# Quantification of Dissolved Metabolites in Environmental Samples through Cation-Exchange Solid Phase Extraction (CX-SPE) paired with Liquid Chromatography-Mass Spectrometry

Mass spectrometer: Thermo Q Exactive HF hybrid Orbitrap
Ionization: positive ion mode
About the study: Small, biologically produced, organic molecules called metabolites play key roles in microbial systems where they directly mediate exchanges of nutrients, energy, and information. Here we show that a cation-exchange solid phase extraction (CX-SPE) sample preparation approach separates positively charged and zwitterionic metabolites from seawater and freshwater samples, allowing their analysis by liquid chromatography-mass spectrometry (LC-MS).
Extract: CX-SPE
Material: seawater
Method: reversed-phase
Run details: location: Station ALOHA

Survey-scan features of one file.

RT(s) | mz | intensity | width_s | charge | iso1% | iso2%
149 | 186.149 | 6.9e5 | 5 | 1 | 11 | -
149 | 184.133 | 5.1e6 | 4 | 1 | 10 | -
154 | 125.060 | 5.4e5 | 6 | 1 | 9 | -
157 | 174.112 | 5.5e5 | 5 | 1 | 9 | -
158 | 126.091 | 9.6e5 | 5 | 1 | 7 | -
159 | 127.021 | 5.7e5 | 5 | 1 | 6 | -
168 | 388.254 | 3.1e6 | 5 | 1 | 17 | 2
169 | 158.003 | 9.8e5 | 4 | - | - | -
169 | 393.210 | 1.0e6 | 7 | - | - | -
169 | 416.285 | 5.3e5 | 5 | 1 | 19 | -
170 | 226.090 | 8.7e5 | 6 | - | - | -
172 | 184.133 | 4.5e6 | 5 | 1 | 10 | -
174 | 186.149 | 5.4e5 | 5 | 1 | 11 | -
175 | 158.003 | 9.9e5 | 3 | - | - | -
176 | 128.107 | 8.0e5 | 7 | 1 | 10 | -
178 | 107.071 | 4.2e6 | 4 | 1 | 4 | -
178 | 163.133 | 3.7e7 | 4 | 1 | 9 | 1
178 | 185.115 | 1.2e7 | 4 | 1 | 8 | 1
178 | 208.191 | 8.7e6 | 5 | 1 | 10 | 1
178 | 180.159 | 4.9e6 | 4 | 1 | 8 | -
178 | 247.085 | 6.4e5 | 4 | 1 | 13 | -
178 | 130.562 | 6.2e5 | 4 | - | - | -
178 | 142.070 | 5.3e5 | 4 | - | - | -
183 | 196.091 | 7.6e5 | 4 | - | - | -
183 | 236.072 | 5.9e5 | 130 | - | - | -
183 | 150.085 | 6.2e5 | 4 | - | - | -
186 | 186.149 | 5.7e5 | 6 | 1 | 10 | -
191 | 292.100 | 9.6e5 | 4 | 1 | 14 | 4
194 | 158.003 | 9.9e5 | 2 | - | - | -
195 | 123.044 | 2.4e6 | 5 | 1 | 7 | -
198 | 158.003 | 1.0e6 | 19 | - | - | -
201 | 135.097 | 8.7e5 | 4 | - | - | -
202 | 138.091 | 8.5e5 | 11 | - | - | -
206 | 300.069 | 8.7e6 | 4 | 1 | 18 | 4
206 | 142.123 | 9.4e5 | 5 | - | - | -
206 | 200.165 | 5.7e5 | 22 | - | - | -
213 | 163.039 | 7.6e5 | 5 | 1 | 9 | -
213 | 90.526 | 1.4e6 | 258 | - | - | -
214 | 273.167 | 1.1e6 | 8 | 1 | 13 | -
214 | 300.069 | 1.1e8 | 4 | 1 | 17 | 4
214 | 251.185 | 1.1e6 | 9 | 1 | 13 | -
214 | 210.538 | 8.8e5 | 4 | 2 | 24 | -
214 | 219.543 | 8.2e5 | 3 | 2 | 24 | -
214 | 231.051 | 6.5e5 | 4 | 2 | 28 | -
214 | 322.051 | 4.5e6 | 4 | 1 | 17 | 4
218 | 316.064 | 6.2e5 | 4 | 1 | 16 | -
219 | 432.281 | 3.1e6 | 4 | 1 | 19 | 3
219 | 437.236 | 8.3e5 | 5 | 1 | 18 | -
220 | 226.180 | 6.4e5 | 6 | 1 | 15 | -
224 | 217.107 | 3.1e6 | 4 | 1 | 10 | 1
224 | 262.165 | 1.1e6 | 4 | 1 | 13 | -
224 | 239.089 | 8.0e5 | 4 | 1 | 10 | -
224 | 234.134 | 7.7e5 | 4 | 1 | 11 | -
224 | 173.081 | 5.8e5 | 2 | 1 | 8 | -
227 | 168.138 | 8.7e5 | 12 | 1 | 11 | -
228 | 139.075 | 5.5e6 | 5 | 1 | 8 | -
228 | 121.065 | 2.0e6 | 5 | - | - | -
230 | 316.064 | 6.8e5 | 3 | 1 | 17 | 5
232 | 138.091 | 9.2e5 | 8 | 1 | 9 | -
232 | 300.069 | 1.8e7 | 3 | 1 | 17 | 4
232 | 322.051 | 7.3e5 | 4 | 1 | 18 | 5
233 | 98.985 | 1.1e6 | 4 | - | - | -
233 | 101.060 | 6.3e5 | 4 | - | - | -
233 | 183.078 | 3.2e6 | 4 | 1 | 6 | -
233 | 191.128 | 1.0e6 | 4 | 1 | 10 | -
233 | 236.186 | 5.8e5 | 4 | 1 | 12 | -
234 | 170.118 | 8.5e5 | 4 | 1 | 9 | -
234 | 188.128 | 5.3e5 | 3 | 1 | 9 | -
235 | 146.060 | 1.1e6 | 4 | 1 | 9 | -
241 | 137.060 | 8.6e5 | 4 | 1 | 8 | -
241 | 200.164 | 6.3e5 | 5 | 1 | 13 | -
241 | 226.180 | 1.1e6 | 5 | 1 | 13 | -
246 | 144.138 | 3.4e6 | 5 | 1 | 8 | -
246 | 145.076 | 1.0e6 | 339 | - | - | -
249 | 476.307 | 2.9e6 | 3 | 1 | 22 | 3
250 | 481.262 | 6.1e5 | 5 | 1 | 23 | 6
254 | 383.153 | 4.5e6 | 3 | 1 | 13 | 3
258 | 162.091 | 6.1e5 | 5 | 1 | 11 | -
259 | 182.154 | 1.9e6 | 9 | 1 | 11 | -
259 | 226.180 | 5.9e5 | 5 | 1 | 14 | -
261 | 148.076 | 3.4e6 | 3 | 1 | 9 | -
266 | 273.181 | 6.2e5 | 3 | 1 | 12 | -
268 | 177.127 | 5.9e5 | 4 | 1 | 13 | -
268 | 172.076 | 1.0e7 | 4 | 1 | 13 | 1
268 | 328.100 | 1.8e6 | 3 | 1 | 20 | 4
271 | 520.333 | 2.0e6 | 3 | 1 | 25 | 5
272 | 370.075 | 1.0e6 | 3 | 1 | 20 | 4
275 | 152.107 | 2.6e6 | 7 | 1 | 9 | -
278 | 340.260 | 7.0e5 | 4 | 1 | 18 | -
278 | 184.133 | 8.4e5 | 4 | 1 | 10 | -
281 | 244.100 | 5.5e5 | 3 | 1 | 12 | -
284 | 328.100 | 4.7e6 | 3 | 1 | 18 | 4
285 | 166.086 | 4.7e6 | 3 | 1 | 9 | -
285 | 287.197 | 9.2e5 | 3 | 1 | 17 | -
288 | 564.359 | 9.8e5 | 3 | 1 | 25 | 5
288 | 160.076 | 9.5e6 | 4 | 1 | 11 | 1
290 | 328.100 | 6.6e6 | 3 | 1 | 20 | 5
294 | 306.081 | 7.5e5 | 4 | 1 | 11 | -
294 | 151.055 | 3.6e6 | 4 | 2 | 14 | -
294 | 171.568 | 2.5e6 | 4 | 2 | 10 | -
294 | 160.060 | 5.3e5 | 4 | 2 | 14 | -
295 | 181.102 | 1.9e7 | 4 | 1 | 17 | 2
295 | 134.090 | 4.5e6 | 4 | 1 | 9 | 6
295 | 182.106 | 2.1e6 | 4 | 1 | 15 | -
295 | 182.154 | 1.0e7 | 7 | 1 | 12 | -
295 | 135.097 | 2.7e6 | 4 | 1 | 9 | -
295 | 133.084 | 2.3e6 | 4 | 1 | 9 | 17
295 | 180.096 | 1.8e6 | 4 | - | - | -
295 | 265.054 | 8.1e5 | 4 | 1 | 10 | -
295 | 140.107 | 6.8e5 | 6 | 1 | 11 | -
295 | 151.091 | 6.1e5 | 4 | 1 | 9 | -
296 | 171.149 | 3.3e7 | 5 | 1 | 10 | -
296 | 372.249 | 5.8e5 | 3 | 1 | 24 | -
297 | 228.069 | 8.1e5 | 9 | 1 | 12 | 5
298 | 153.091 | 9.6e5 | 4 | 1 | 9 | -
299 | 184.133 | 7.5e5 | 4 | 1 | 11 | -
300 | 177.055 | 1.6e6 | 4 | 1 | 10 | -
303 | 160.076 | 6.9e6 | 5 | 1 | 11 | 1
303 | 309.227 | 2.4e6 | 6 | 1 | 16 | -
303 | 331.209 | 1.7e6 | 6 | 1 | 16 | -
303 | 326.254 | 9.2e5 | 6 | 1 | 16 | -
304 | 135.080 | 6.8e6 | 5 | 1 | 10 | -
305 | 184.133 | 7.5e5 | 4 | 1 | 10 | -
307 | 149.023 | 1.6e6 | 4 | 1 | 7 | -
308 | 155.060 | 8.7e5 | 3 | 2 | 15 | -
308 | 268.086 | 5.7e5 | 3 | 1 | 10 | -
309 | 162.091 | 8.3e5 | 3 | 1 | 10 | -
309 | 209.201 | 1.4e6 | 20 | - | - | -
309 | 155.053 | 1.4e6 | 4 | 1 | 8 | -
309 | 144.138 | 5.7e5 | 5 | 1 | 8 | -
311 | 150.091 | 7.3e5 | 4 | 1 | 10 | -
311 | 328.100 | 1.8e6 | 3 | 1 | 18 | 4
314 | 161.096 | 8.8e5 | 3 | 1 | 11 | -
316 | 328.100 | 1.3e7 | 3 | 1 | 20 | 4
316 | 211.079 | 9.9e5 | 3 | 1 | 12 | -
318 | 240.196 | 8.7e5 | 5 | 1 | 14 | -
319 | 150.085 | 1.8e6 | 3 | 1 | 9 | -
320 | 233.078 | 8.6e5 | 3 | 1 | 11 | -
320 | 149.060 | 1.2e6 | 3 | 1 | 10 | -
321 | 328.100 | 1.3e7 | 3 | 1 | 20 | 4
323 | 166.123 | 1.5e6 | 6 | 1 | 10 | -
323 | 151.091 | 1.1e6 | 4 | 1 | 9 | -
325 | 280.133 | 1.8e7 | 3 | 1 | 19 | 2
326 | 373.234 | 2.4e6 | 2 | 1 | 20 | 2
326 | 353.124 | 7.5e5 | 3 | 1 | 18 | 9
330 | 184.133 | 6.5e5 | 4 | 1 | 11 | -
330 | 191.070 | 1.4e6 | 3 | 1 | 10 | -
331 | 328.100 | 1.2e6 | 2 | 1 | 19 | 5
335 | 166.123 | 2.1e6 | 6 | 1 | 10 | -
336 | 240.196 | 6.9e5 | 4 | 1 | 12 | -
337 | 191.107 | 3.9e6 | 3 | 1 | 12 | -
340 | 188.563 | 6.4e5 | 8 | - | - | -
342 | 162.091 | 5.4e5 | 4 | 1 | 11 | -
348 | 166.123 | 2.1e6 | 8 | - | - | -
353 | 161.060 | 5.8e6 | 4 | 1 | 10 | 1
354 | 196.170 | 3.1e6 | 11 | 1 | 12 | -
355 | 180.138 | 1.2e6 | 6 | 1 | 12 | -
358 | 200.147 | 6.0e5 | 84 | - | - | -
359 | 230.175 | 9.3e5 | 3 | 1 | 15 | -
360 | 151.075 | 6.6e5 | 3 | 1 | 8 | -
360 | 154.990 | 3.6e6 | 259 | - | - | -
360 | 143.040 | 1.2e6 | 284 | - | - | -
360 | 453.344 | 5.4e7 | 3 | 1 | 25 | 3
360 | 475.326 | 1.0e7 | 3 | 1 | 26 | 4
360 | 498.402 | 8.1e6 | 3 | 1 | 27 | 4
360 | 227.175 | 7.1e6 | 3 | 2 | 24 | -
361 | 470.370 | 5.5e6 | 3 | 1 | 24 | 3
361 | 111.039 | 3.7e6 | 9 | - | - | -
361 | 246.149 | 1.3e6 | 3 | 2 | 25 | -
361 | 227.103 | 9.8e5 | 3 | 1 | 15 | -
361 | 246.113 | 9.0e5 | 3 | 1 | 15 | -
361 | 328.223 | 6.9e5 | 3 | 1 | 15 | -
362 | 384.296 | 9.2e5 | 5 | 1 | 18 | -
362 | 389.251 | 6.4e5 | 6 | 1 | 19 | -
365 | 149.096 | 4.4e6 | 4 | 1 | 9 | -
367 | 204.138 | 1.2e6 | 4 | 1 | 14 | -
367 | 286.180 | 5.5e5 | 3 | 1 | 18 | -
368 | 167.070 | 1.3e6 | 3 | 1 | 9 | -
370 | 195.084 | 6.9e5 | 4 | 1 | 11 | -
370 | 422.142 | 1.0e6 | 3 | 1 | 24 | -
370 | 144.138 | 7.4e5 | 3 | 1 | 8 | -
371 | 206.081 | 7.9e5 | 3 | 1 | 11 | -
372 | 236.165 | 8.1e5 | 3 | 1 | 14 | -
374 | 213.091 | 6.0e5 | 3 | - | - | -
374 | 421.093 | 7.2e5 | 3 | 1 | 24 | 10
374 | 225.094 | 6.6e5 | 6 | 1 | 14 | 5
378 | 356.132 | 7.8e5 | 3 | 1 | 23 | 5
379 | 205.122 | 2.8e6 | 3 | 1 | 12 | -
380 | 167.107 | 8.4e5 | 4 | 1 | 10 | -
380 | 421.093 | 9.0e5 | 5 | 1 | 28 | -
382 | 173.060 | 2.4e7 | 3 | 1 | 12 | 1
382 | 180.138 | 1.2e6 | 5 | 1 | 11 | -
383 | 255.159 | 7.0e5 | 4 | 1 | 15 | -
385 | 163.075 | 6.0e5 | 4 | 1 | 9 | -
385 | 356.132 | 5.2e5 | 3 | 1 | 24 | -
387 | 97.992 | 5.9e6 | 265 | - | - | -
387 | 110.020 | 4.8e6 | 236 | - | - | -
387 | 185.167 | 5.8e5 | 4 | 1 | 16 | -
387 | 184.169 | 1.8e8 | 3 | 1 | 12 | 1
387 | 367.332 | 4.0e6 | 2 | 1 | 23 | 3
